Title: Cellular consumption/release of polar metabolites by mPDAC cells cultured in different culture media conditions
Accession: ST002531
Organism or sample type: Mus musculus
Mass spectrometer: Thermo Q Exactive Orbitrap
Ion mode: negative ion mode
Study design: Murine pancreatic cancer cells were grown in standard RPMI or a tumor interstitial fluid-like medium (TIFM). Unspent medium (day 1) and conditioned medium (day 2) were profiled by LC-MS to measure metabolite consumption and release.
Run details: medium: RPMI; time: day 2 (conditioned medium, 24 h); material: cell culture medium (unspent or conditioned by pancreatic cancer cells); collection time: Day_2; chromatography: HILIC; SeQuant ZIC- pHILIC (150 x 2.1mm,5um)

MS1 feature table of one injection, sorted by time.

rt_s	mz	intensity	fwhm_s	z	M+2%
137	82.636	2.8e4	9	-	-
138	539.256	9.8e4	21	-	-
138	85.224	3.2e4	7	-	-
138	138.049	3.0e4	11	-	-
139	143.109	2.2e5	12	-	-
139	403.023	6.9e4	11	-	-
139	506.350	3.3e4	6	-	-
139	79.106	2.9e4	13	-	-
140	148.954	2.0e5	12	-	-
140	452.260	4.7e4	8	-	-
140	510.228	4.1e4	9	-	-
140	80.966	3.8e4	13	-	-
140	221.009	3.4e4	14	-	-
140	584.362	3.1e4	18	-	-
140	312.353	2.4e4	11	-	-
140	98.806	1.9e4	9	-	-
141	448.310	1.0e5	15	-	-
141	156.068	8.1e4	12	-	-
141	242.178	5.9e4	9	-	-
141	334.987	5.0e4	9	-	-
141	427.266	4.9e4	9	-	-
143	277.020	2.2e5	11	1	-
143	351.036	2.0e5	11	-	-
143	423.969	5.7e4	8	-	-
143	749.603	4.4e4	8	-	-
143	115.984	4.0e4	15	-	-
143	140.920	3.2e4	55	-	-
143	225.009	2.4e4	7	-	-
143	292.202	2.3e4	7	-	-
144	159.086	9.0e4	14	-	-
144	487.277	3.8e4	11	-	-
144	129.020	3.8e4	14	-	-
144	159.563	3.2e4	12	-	-
144	178.967	3.2e4	12	-	-
144	782.682	2.8e4	9	-	-
144	115.979	2.7e4	7	-	-
144	168.752	2.7e4	12	-	-
144	167.034	2.5e4	15	-	-
144	130.846	2.3e4	9	-	-
145	565.256	5.5e4	12	-	-
145	185.083	2.8e4	12	-	-
145	282.101	2.1e4	7	-	-
146	87.046	4.6e4	11	-	-
146	164.979	4.5e4	8	-	-
146	255.198	3.2e4	6	-	-
146	137.941	3.0e4	14	-	-
146	463.898	3.0e4	7	-	-
146	128.998	2.9e4	35	-	-
146	475.271	2.7e4	9	-	-
146	261.026	2.5e4	11	-	-
147	129.093	1.4e5	7	-	-
147	668.163	3.0e4	11	-	-
147	176.459	1.9e4	10	-	-
148	285.128	6.6e4	6	-	-
150	297.137	1.7e5	10	-	-
150	154.089	5.2e4	26	-	-
150	172.072	4.4e4	5	-	-
150	301.123	3.8e4	8	-	-
150	215.094	3.1e4	12	-	-
150	171.104	2.9e4	24	-	-
150	865.895	2.8e4	5	-	-
150	138.905	2.5e4	8	-	-
150	157.088	2.4e4	17	-	-
150	120.221	2.1e4	8	-	-
151	115.077	1.2e5	6	-	-
151	102.057	6.1e4	48	-	-
151	149.062	4.2e4	7	-	-
151	192.947	3.9e4	6	-	-
151	77.685	3.5e4	7	-	-
151	136.045	3.2e4	32	-	-
151	144.963	3.1e4	6	-	-
151	122.026	3.0e4	33	-	-
151	175.099	2.5e4	8	-	-
151	260.131	2.4e4	8	-	-
151	294.399	1.9e4	10	-	-
151	668.067	1.9e4	7	-	-
152	226.020	3.0e4	12	-	-
152	190.147	2.9e4	6	-	-
152	140.073	2.8e4	45	-	-
152	178.052	2.7e4	6	-	-
152	135.077	2.5e4	13	-	-
152	202.110	2.2e4	10	-	-
153	129.042	4.8e4	6	-	-
153	129.063	3.1e4	8	-	-
153	337.901	2.2e4	57	-	-
154	105.990	3.8e4	7	-	-
154	194.941	2.3e4	16	-	-
154	191.021	2.3e4	21	-	-
156	78.919	3.7e4	65	-	-
156	129.071	3.4e4	11	-	-
156	128.073	3.2e4	24	-	-
156	227.131	2.8e4	31	-	-
156	129.043	2.5e4	7	-	-
157	129.053	6.8e4	10	-	-
157	86.000	5.1e4	12	-	-
157	145.050	5.1e4	10	-	-
157	199.009	4.9e4	18	-	-
157	142.918	3.6e4	35	-	-
157	118.928	3.2e4	54	-	-
157	239.999	3.0e4	12	-	-
